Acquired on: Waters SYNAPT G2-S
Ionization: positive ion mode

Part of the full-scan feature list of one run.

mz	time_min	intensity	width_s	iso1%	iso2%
1112.080	7.06	5.1e3	10	-	-
985.588	7.06	5.1e3	16	-	-
1049.634	7.06	4.6e3	9	-	-
1111.145	7.06	4.5e3	13	-	-
1101.910	7.06	4.5e3	10	-	-
1181.523	7.06	4.4e3	12	113	-
1049.415	7.06	4.2e3	14	-	-
1050.634	7.09	7.7e3	13	-	-
1112.260	7.09	7.4e3	11	-	-
1050.580	7.09	6.9e3	14	-	-
995.446	7.09	6.3e3	12	-	-
1112.556	7.09	6.2e3	12	-	-
1181.709	7.09	6.1e3	10	-	-
1112.141	7.09	6.1e3	8	102	-
1181.769	7.09	6.0e3	15	-	-
1050.467	7.09	5.9e3	10	-	-
1181.898	7.09	5.7e3	13	-	-
995.547	7.09	5.4e3	10	-	-
995.182	7.09	5.2e3	11	-	-
1111.202	7.09	5.1e3	10	-	-
1181.960	7.09	5.1e3	12	-	-
945.667	7.09	4.8e3	8	-	-
1111.320	7.09	4.7e3	13	-	-
1180.653	7.09	4.4e3	15	-	-
1168.302	7.09	4.3e3	11	-	-
1049.463	7.09	4.2e3	9	-	-
1180.580	7.09	4.1e3	10	115	-
1112.025	7.09	4.0e3	12	-	-
1049.581	7.09	3.9e3	16	-	-
1111.077	7.09	3.8e3	18	-	-
1111.128	7.09	3.6e3	11	-	-
945.622	7.09	3.4e3	9	-	-
1112.376	7.10	7.1e3	13	-	-
983.845	7.10	6.9e3	6	-	-
1112.198	7.10	6.6e3	11	-	-
1050.523	7.10	6.3e3	13	-	-
1111.377	7.10	5.8e3	16	-	-
1181.649	7.10	5.6e3	13	-	-
995.232	7.10	5.2e3	13	-	-
1111.262	7.10	5.1e3	10	-	-
1112.612	7.10	4.8e3	13	-	-
1180.774	7.10	4.6e3	14	-	-
1049.688	7.10	4.1e3	16	-	-
945.522	7.10	3.7e3	12	-	-
994.495	7.10	3.7e3	12	-	-
1101.822	7.10	3.3e3	9	-	-
1111.022	7.10	3.1e3	6	-	-
1181.838	7.12	5.5e3	15	-	-
995.280	7.12	4.9e3	9	-	-
984.132	7.12	4.8e3	15	-	-
1111.487	7.12	4.6e3	8	-	-
1050.855	7.12	4.4e3	13	-	-
1111.436	7.12	4.4e3	10	-	-
1098.505	7.12	4.3e3	12	-	-
1100.256	7.12	3.9e3	20	-	-
945.775	7.12	3.3e3	6	-	-
1180.508	7.12	3.2e3	9	125	-
1112.117	7.12	3.1e3	7	155	-
1040.060	7.12	3.0e3	9	-	-
1100.787	7.14	5.4e3	8	-	-
1050.799	7.14	5.0e3	15	-	-
1111.226	7.14	3.6e3	10	-	-
1037.454	7.14	3.3e3	8	-	-
1170.684	7.14	3.1e3	9	-	-
986.064	7.15	3.2e3	15	-	-
983.279	7.17	3.3e3	6	-	-
995.429	7.17	2.7e3	9	-	-
995.285	7.19	3.9e3	10	-	-
1101.498	7.19	3.9e3	12	-	-
1038.966	7.19	3.1e3	8	87	-
1167.829	7.19	3.0e3	13	-	-
936.260	7.19	2.9e3	15	-	-
935.266	7.19	2.8e3	17	-	-
1099.384	7.21	4.0e3	8	-	-
1169.305	7.23	4.1e3	10	-	-
1169.460	7.27	5.0e3	14	-	-
1169.587	7.27	3.5e3	9	-	-
1181.909	7.27	3.0e3	6	-	-
1112.139	7.27	2.9e3	14	-	-
984.705	7.28	5.0e3	11	-	-
985.595	7.28	2.8e3	17	-	-
1169.655	7.30	2.9e3	11	-	-
1167.955	7.32	3.6e3	21	-	-
1098.733	7.32	2.8e3	13	-	-
985.865	7.33	3.2e3	10	-	-
985.650	7.33	3.2e3	13	-	-
1040.523	7.35	3.0e3	14	-	-
1100.264	7.38	2.8e3	7	-	-
984.911	7.43	4.1e3	8	-	-
1099.785	7.45	2.7e3	18	-	-
1039.350	7.48	2.7e3	23	-	-
1100.610	7.53	2.9e3	21	-	-
1100.529	7.54	2.8e3	9	-	-
213.145	7.74	8.5e3	5	-	-
261.110	7.84	2.7e4	6	13	-
227.125	7.85	2.7e3	4	-	-
213.145	7.89	5.8e3	5	-	-
130.966	7.89	3.7e3	84	-	-
249.157	7.92	3.0e3	127	-	-
250.177	8.02	7.3e3	6	-	-
